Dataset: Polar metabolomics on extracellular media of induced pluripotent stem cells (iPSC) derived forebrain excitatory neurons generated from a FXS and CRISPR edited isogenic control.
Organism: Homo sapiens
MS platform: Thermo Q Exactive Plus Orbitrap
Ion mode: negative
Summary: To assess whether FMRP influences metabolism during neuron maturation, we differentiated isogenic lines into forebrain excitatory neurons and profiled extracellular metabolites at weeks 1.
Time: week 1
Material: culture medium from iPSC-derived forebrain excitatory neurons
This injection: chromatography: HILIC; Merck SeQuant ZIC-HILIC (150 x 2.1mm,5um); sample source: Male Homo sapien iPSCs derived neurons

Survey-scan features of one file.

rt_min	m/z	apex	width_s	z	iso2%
8.28	219.088	3.8e4	10	-	-
8.28	381.085	1.9e5	7	1	-
8.30	103.002	2.0e5	13	-	-
8.30	361.087	1.1e5	10	-	-
8.30	163.024	1.1e5	14	-	-
8.30	157.013	9.2e4	13	-	-
8.30	129.038	8.9e4	25	-	-
8.30	165.074	4.5e4	46	-	-
8.30	490.166	3.9e4	13	1	-
8.30	94.040	3.1e4	9	-	-
8.31	481.165	6.1e4	10	1	-
8.31	380.089	4.6e4	9	-	-
8.31	475.148	3.3e4	12	-	-
8.33	292.059	1.1e5	10	1	-
8.33	323.117	8.7e4	14	-	-
8.33	228.990	6.7e4	39	-	-
8.33	126.002	5.2e4	12	-	-
8.33	459.170	5.1e4	9	-	-
8.33	356.150	4.6e4	13	-	-
8.33	278.013	4.6e4	9	-	-
8.33	356.051	4.4e4	16	-	-
8.33	79.956	4.2e4	14	-	-
8.33	98.035	3.3e4	9	-	-
8.35	201.019	6.5e4	16	-	-
8.35	84.044	5.9e4	22	-	-
8.35	367.047	5.4e4	43	-	-
8.35	133.013	4.4e4	16	-	-
8.35	319.027	4.2e4	16	-	-
8.38	113.034	2.0e5	19	-	-
8.38	466.124	9.1e4	12	-	-
8.38	145.068	7.1e4	13	-	-
8.38	77.968	4.7e4	73	-	-
8.38	370.087	4.4e4	16	-	-
8.38	170.081	3.2e4	26	-	-
8.38	434.140	7.3e4	10	1	-
8.40	299.098	1.7e5	13	-	-
8.40	207.036	5.1e4	22	-	-
8.42	112.050	3.2e4	9	-	-
8.42	288.070	3.2e4	12	-	-
8.43	443.140	3.7e4	13	1	-
8.45	114.018	1.4e5	35	-	-
8.45	222.098	8.8e4	14	-	-
8.45	535.152	6.2e4	10	1	6
8.45	78.966	3.5e4	17	-	-
8.47	608.205	5.6e4	9	1	-
8.47	529.158	4.0e4	14	-	-
8.50	377.086	1.3e5	16	1	-
8.50	308.098	1.2e5	16	1	-
8.50	135.067	4.5e4	6	-	-
8.50	190.062	3.5e4	13	-	-
8.52	87.044	2.1e5	7	-	-
8.52	363.091	6.4e4	13	-	-
8.52	212.067	6.0e4	14	-	-
8.52	460.168	5.7e4	11	1	-
8.52	293.099	5.0e4	13	-	-
8.52	182.046	4.4e4	6	-	-
8.52	185.046	4.0e4	9	-	-
8.52	153.028	3.5e4	14	-	-
8.54	227.992	1.6e5	81	1	48
8.54	295.103	4.7e4	13	-	-
8.54	162.959	4.7e4	12	-	-
8.54	379.083	4.0e4	16	-	-
8.54	265.083	3.7e4	14	-	-
8.57	156.942	4.2e4	13	-	-
8.57	211.097	4.2e4	60	-	-
8.59	74.992	1.0e5	56	-	-
8.59	154.054	5.5e4	9	-	-
8.59	210.019	3.8e4	20	-	-
8.62	144.014	5.9e4	6	-	-
8.62	153.030	3.7e4	41	-	-
8.62	181.071	3.3e4	16	-	-
8.64	258.071	7.4e4	12	1	-
8.65	245.075	1.0e5	26	1	-
8.65	272.087	9.7e4	19	-	-
8.67	111.019	2.7e5	25	-	-
8.67	94.003	1.0e5	20	-	-
8.67	284.099	8.8e4	16	-	-
8.67	144.014	8.3e4	20	-	-
8.67	135.030	8.1e4	16	-	-
8.67	140.045	4.8e4	26	-	-
8.67	102.018	4.4e4	41	-	-
8.67	316.022	3.7e4	14	-	-
8.69	93.045	2.2e5	26	-	-
8.69	154.055	8.0e4	14	-	-
8.69	167.107	4.3e4	13	-	-
8.69	184.007	4.1e4	29	-	-
8.71	278.001	1.8e5	18	-	-
8.71	282.090	1.3e5	16	1	-
8.71	104.037	7.2e4	7	-	-
8.71	281.074	4.4e4	17	-	-
8.71	317.020	3.5e4	16	-	-
8.74	315.025	8.4e4	16	-	-
8.74	105.031	5.9e4	10	-	-
8.74	166.009	5.7e4	19	-	-
8.74	303.069	5.0e4	16	1	-
8.74	358.085	4.0e4	10	-	-
8.74	100.003	3.6e4	12	-	-
8.74	104.068	3.3e4	13	-	-
8.76	239.040	2.6e5	28	1	-
8.76	72.008	2.2e5	17	-	-
8.76	144.027	1.6e5	19	-	-
8.76	253.042	1.0e5	13	1	-
8.76	217.063	9.9e4	10	-	-
8.76	104.038	8.9e4	12	-	-
8.76	159.992	8.6e4	25	-	-
8.76	336.090	4.9e4	10	-	-
8.76	108.044	4.5e4	10	-	-
8.76	275.024	4.4e4	13	-	-
8.76	188.093	4.2e4	19	-	-
8.76	374.049	4.0e4	12	-	-
8.76	196.072	3.9e4	13	-	-
8.76	235.067	3.7e4	13	-	-
8.76	104.000	3.6e4	13	-	-
8.76	197.083	3.5e4	10	-	-
8.76	104.039	3.4e4	7	-	-
8.79	108.041	9.4e4	17	-	-
8.79	247.025	8.4e4	13	-	-
8.79	106.068	5.8e4	12	-	-
8.79	253.029	5.4e4	16	-	-
8.79	269.007	4.7e4	19	-	-
8.79	358.072	4.5e4	10	-	-
8.79	356.099	9.2e4	11	1	-
8.81	88.039	2.8e5	20	-	-
8.81	231.048	1.2e5	16	-	-
8.81	74.992	9.4e4	14	-	-
8.81	154.055	6.9e4	12	-	-
8.81	154.068	6.0e4	12	-	-
8.81	75.027	4.9e4	19	-	-
8.81	172.051	3.9e4	22	-	-
8.81	190.062	3.7e4	16	-	-
8.81	180.077	3.5e4	29	-	-
8.81	115.050	3.4e4	13	-	-
8.81	212.057	3.2e4	7	-	-
8.81	139.014	3.1e4	6	-	-
8.83	192.051	9.8e4	55	-	-
8.83	156.056	6.5e4	17	-	-
8.83	135.030	6.0e4	13	-	-
8.83	200.057	5.7e4	22	-	-
8.83	135.067	5.2e4	29	-	-
8.83	118.004	5.1e4	10	-	-
8.83	185.046	4.9e4	20	-	-
8.83	177.041	4.9e4	39	-	-
8.83	182.046	4.8e4	22	-	-
8.83	143.035	4.7e4	13	-	-
8.83	315.123	4.2e4	16	-	-
8.83	215.093	3.9e4	9	-	-
8.83	147.055	3.7e4	10	-	-
8.83	221.104	3.3e4	4	-	-
8.83	117.045	3.1e4	17	-	-
8.86	146.965	5.3e4	41	-	-
8.86	217.072	3.7e4	20	-	-
8.86	231.981	3.3e4	20	-	-
8.88	96.976	9.6e4	200	-	-
8.88	147.029	7.6e4	22	-	-
8.88	199.985	5.3e4	26	-	-
8.91	264.073	5.5e4	13	-	-
8.93	91.049	4.3e4	15	-	-
8.95	90.970	2.7e5	66	-	-
8.95	169.051	6.1e4	19	-	-
8.95	148.062	5.1e4	16	-	-
9.00	74.992	1.3e5	15	-	-
9.00	210.019	4.8e4	28	-	-
9.00	78.958	3.6e4	23	-	-
9.00	174.954	3.1e4	25	-	-
9.03	216.036	8.4e4	29	-	-
9.03	180.033	3.7e4	9	-	-
9.05	87.044	2.2e5	49	-	-
9.05	282.009	3.8e4	26	-	-
9.05	246.930	3.6e4	18	-	-
9.05	90.026	3.5e4	20	-	-
9.05	237.871	3.1e4	10	-	-
9.08	200.057	5.5e4	6	-	-
9.08	170.046	4.0e4	9	-	-
9.08	250.012	3.8e4	26	-	-
9.10	116.927	1.3e5	9	-	-
9.10	94.003	4.8e4	6	-	-
9.10	137.046	4.3e4	9	-	-
9.10	94.971	3.1e4	12	-	-
9.12	176.043	2.6e5	57	-	-
9.12	194.905	7.5e4	33	-	-
9.12	122.966	4.4e4	32	-	-
9.13	232.083	4.7e4	17	-	-
9.15	316.065	6.1e4	11	-	-
9.15	194.042	4.7e4	23	-	-
9.15	148.961	4.4e4	28	-	-
9.17	228.932	5.0e4	26	-	-
9.17	173.957	4.7e4	26	-	-
9.17	140.965	4.5e4	22	-	-
9.17	234.035	3.8e4	26	-	-
9.20	136.050	2.7e5	6	-	-
9.20	180.957	6.5e4	25	-	-
9.20	222.915	5.7e4	15	-	-
9.20	296.038	3.7e4	16	-	-
9.20	196.935	3.6e4	28	-	-
9.22	111.019	2.1e5	51	-	-
9.22	117.018	1.7e5	16	-	-
9.22	154.946	1.6e5	29	-	-
9.22	133.040	1.3e5	10	-	-
9.22	162.959	9.9e4	31	-	-
9.22	156.942	9.5e4	29	-	-
9.22	156.056	8.5e4	9	-	-
9.22	212.094	8.4e4	10	-	-
9.22	178.061	6.6e4	7	-	-
9.22	158.035	6.6e4	9	-	-
9.22	205.073	5.1e4	9	-	-
9.22	182.046	5.0e4	9	-	-
9.22	240.871	4.4e4	30	-	-
9.22	229.084	4.2e4	9	-	-
9.22	148.062	4.2e4	15	-	-
9.22	188.093	4.0e4	10	-	-
9.22	197.083	3.9e4	9	-	-
9.22	269.116	3.9e4	7	-	-
9.22	172.070	3.9e4	7	-	-
9.22	220.084	3.4e4	5	-	-
9.22	149.035	3.4e4	9	-	-
9.22	117.045	3.3e4	7	-	-
9.22	153.030	3.2e4	15	-	-
9.23	262.908	3.9e4	19	-	-
9.25	74.992	1.4e5	13	-	-
9.25	190.017	1.1e5	23	-	-
9.25	158.046	9.2e4	9	-	-
9.25	155.035	6.9e4	7	-	-
9.25	199.062	6.6e4	9	-	-
9.25	169.051	6.3e4	9	-	-
9.25	200.057	6.0e4	9	-	-
9.25	143.035	5.2e4	9	-	-
9.25	146.054	4.5e4	7	-	-
9.25	135.067	4.4e4	9	-	-
9.25	115.029	4.2e4	9	-	-
9.25	203.057	4.0e4	7	-	-
9.25	172.051	3.8e4	9	-	-
9.25	180.077	3.7e4	6	-	-
9.25	219.088	3.7e4	7	-	-
9.25	170.046	3.5e4	6	-	-
9.25	185.046	3.4e4	10	-	-
9.25	232.924	3.1e4	40	-	-
9.25	282.111	3.1e4	7	-	-
9.27	174.078	6.1e4	10	-	-
9.27	142.040	4.8e4	12	-	-
9.27	267.100	3.8e4	3	-	-
9.27	176.082	3.7e4	9	-	-
9.29	190.061	3.5e4	9	-	-
9.34	72.992	1.7e5	7	-	-
9.37	392.132	1.5e5	12	1	3
9.37	71.012	1.0e5	9	-	-
9.37	112.984	4.4e4	16	-	-
9.37	278.013	1.5e5	9	1	-
9.39	370.087	1.1e5	9	1	9
9.39	260.999	3.9e4	9	-	-
9.42	130.040	2.8e5	15	-	-
9.42	134.046	2.7e5	9	-	-
9.42	120.011	4.8e4	13	-	-
9.42	192.948	3.9e4	6	-	-
9.42	117.055	3.4e4	44	-	-
9.44	239.016	2.6e5	11	-	-
9.44	71.012	2.2e5	4	-	-
9.44	75.007	2.0e5	7	-	-
9.44	321.094	9.2e4	12	1	-
9.44	247.031	8.3e4	12	-	-
9.44	256.031	3.8e4	4	-	-
9.44	118.965	3.6e4	13	-	-
9.44	241.012	3.4e4	12	-	-
9.46	90.970	2.4e5	16	-	-
9.46	455.042	5.4e4	10	1	-
9.49	145.013	6.7e4	33	-	-
9.54	136.051	2.8e5	15	-	-
9.54	134.046	2.8e5	9	-	-
9.54	82.028	2.1e5	6	-	-
9.54	193.022	1.4e5	15	-	-
9.54	404.123	4.7e4	25	-	-
9.54	137.046	3.3e4	9	-	-
9.54	180.077	3.2e4	13	-	-
9.56	73.028	2.0e5	33	-	-
9.56	87.007	1.7e5	7	-	-
9.56	307.151	1.1e5	12	-	-
9.56	83.012	7.3e4	26	-	-
9.56	819.117	7.3e4	20	-	-
9.56	182.963	7.0e4	509	-	-
9.56	212.057	6.9e4	49	-	-
9.56	115.029	5.3e4	6	-	-
9.56	172.070	4.8e4	6	-	-
9.56	172.051	4.6e4	7	-	-
9.56	227.068	4.2e4	4	-	-
9.56	144.019	4.2e4	23	-	-
9.56	239.068	4.2e4	4	-	-
9.56	97.162	3.2e4	12	-	-
9.59	193.122	9.9e4	16	-	-
9.59	842.113	4.7e4	19	-	-
9.59	112.984	4.4e4	6	-	-
9.61	87.044	2.4e5	22	-	-
9.61	411.024	8.4e4	12	-	-
9.61	194.034	4.6e4	9	-	-
9.61	411.036	4.4e4	22	-	-
9.61	139.006	4.0e4	26	-	-
9.61	211.046	3.7e4	13	-	-
9.63	95.013	2.0e5	23	-	-
9.63	297.009	1.9e5	28	-	-
9.63	429.034	1.8e5	16	1	-
9.63	129.018	1.3e5	25	-	-
9.63	292.961	1.2e5	21	-	-
9.63	835.094	1.1e5	22	-	-
9.63	212.949	6.2e4	22	-	-
9.63	182.996	6.1e4	16	-	-
9.63	111.008	5.7e4	32	-	-
9.63	638.040	4.9e4	19	1	-
9.63	154.983	4.6e4	36	-	-
9.63	86.031	3.9e4	25	-	-
9.63	126.019	3.1e4	7	-	-
9.66	87.007	1.7e5	6	-	-
9.66	841.111	1.7e5	23	-	-
9.66	450.994	8.2e4	18	1	-
9.66	103.039	5.7e4	31	-	-
9.66	158.126	4.5e4	17	-	-
9.66	413.075	4.1e4	13	1	-
9.66	820.118	3.5e4	15	-	-
9.66	105.018	3.4e4	9	-	-
9.66	186.067	3.2e4	12	-	-
9.66	637.041	4.7e4	19	-	-
9.68	619.068	2.4e5	20	1	7
9.68	99.007	1.5e5	20	-	-
9.68	196.042	6.3e4	20	-	-
9.68	425.035	5.8e4	24	-	-
9.68	197.082	5.6e4	45	-	-
9.68	104.024	5.4e4	9	-	-
9.68	176.046	5.4e4	16	-	-
9.68	135.019	5.3e4	16	-	-
9.68	222.078	4.5e4	4	-	-
9.68	269.116	4.3e4	16	-	-
9.68	251.105	4.3e4	11	-	-
9.68	257.116	4.1e4	7	-	-
9.68	249.089	4.1e4	4	-	-
9.68	174.041	4.0e4	9	-	-
9.68	231.088	3.6e4	6	-	-
9.68	218.104	3.5e4	28	-	-
9.68	256.084	3.4e4	4	-	-
9.68	100.003	3.4e4	10	-	-
9.68	164.027	3.3e4	16	-	-
9.68	221.068	3.2e4	4	-	-
9.68	97.003	3.2e4	9	-	-
9.69	330.095	4.0e4	13	-	-
9.71	176.027	1.2e5	25	-	-
9.71	193.012	6.8e4	15	-	-
9.71	79.029	3.5e4	13	-	-
9.73	115.002	1.9e5	20	-	-
9.73	191.019	6.4e4	20	-	-
9.73	180.077	4.5e4	60	-	-
9.73	192.077	3.3e4	7	-	-
9.73	226.109	3.2e4	6	-	-
9.75	134.071	8.9e4	41	-	-
9.75	94.003	6.6e4	23	-	-
9.75	296.013	5.4e4	28	-	-
9.75	193.053	5.1e4	9	-	-
9.75	76.003	3.7e4	13	-	-
9.75	213.186	3.2e4	10	-	-
9.76	374.987	7.5e4	27	-	-
9.78	193.048	7.3e4	10	-	-
9.78	391.050	3.5e4	23	1	-
9.80	193.045	1.9e5	10	-	-
9.80	140.071	3.8e4	17	-	-
9.81	280.068	1.5e5	10	-	-
9.83	154.995	1.2e5	38	-	-
9.83	408.970	4.3e4	6	-	-
9.83	381.085	4.2e4	10	1	-
9.85	133.065	1.1e5	266	-	-
9.85	215.017	1.1e5	36	-	-
9.85	168.975	3.7e4	10	-	-
9.85	406.903	3.4e4	7	1	-
9.86	370.087	5.8e4	10	1	-
9.88	193.027	6.6e4	6	-	-
9.88	349.039	3.8e4	19	-	-
9.88	108.032	3.3e4	16	-	-
9.90	121.028	2.1e5	35	-	-
9.90	278.013	1.2e5	7	-	-
9.90	200.173	3.2e4	64	-	-
9.92	112.984	3.8e4	36	-	-
9.92	91.039	3.2e4	9	-	-
10.00	216.036	4.3e4	46	-	-
10.00	192.051	3.2e4	16	-	-
10.02	176.043	1.5e5	44	-	-
10.05	106.980	3.2e4	6	-	-
10.07	96.055	9.1e4	35	-	-
10.07	93.045	6.0e4	49	-	-
10.07	188.093	5.6e4	17	-	-
10.07	221.104	4.6e4	9	-	-
10.07	76.003	4.4e4	7	-	-
10.07	97.003	3.8e4	7	-	-
10.07	254.105	3.6e4	4	-	-
10.07	206.068	3.5e4	17	-	-
10.09	122.966	5.5e4	60	-	-
10.12	215.115	3.3e4	9	-	-
10.14	335.158	1.5e5	13	-	-
10.14	187.073	3.9e4	16	-	-
10.14	215.068	3.7e4	12	-	-
10.14	283.104	3.6e4	22	-	-
10.17	110.035	2.4e5	33	-	-
10.17	117.020	1.6e5	12	-	-
10.17	228.089	1.4e5	15	-	-
10.17	155.035	1.2e5	16	-	-
10.17	169.051	1.1e5	26	-	-
10.17	213.078	9.2e4	32	-	-
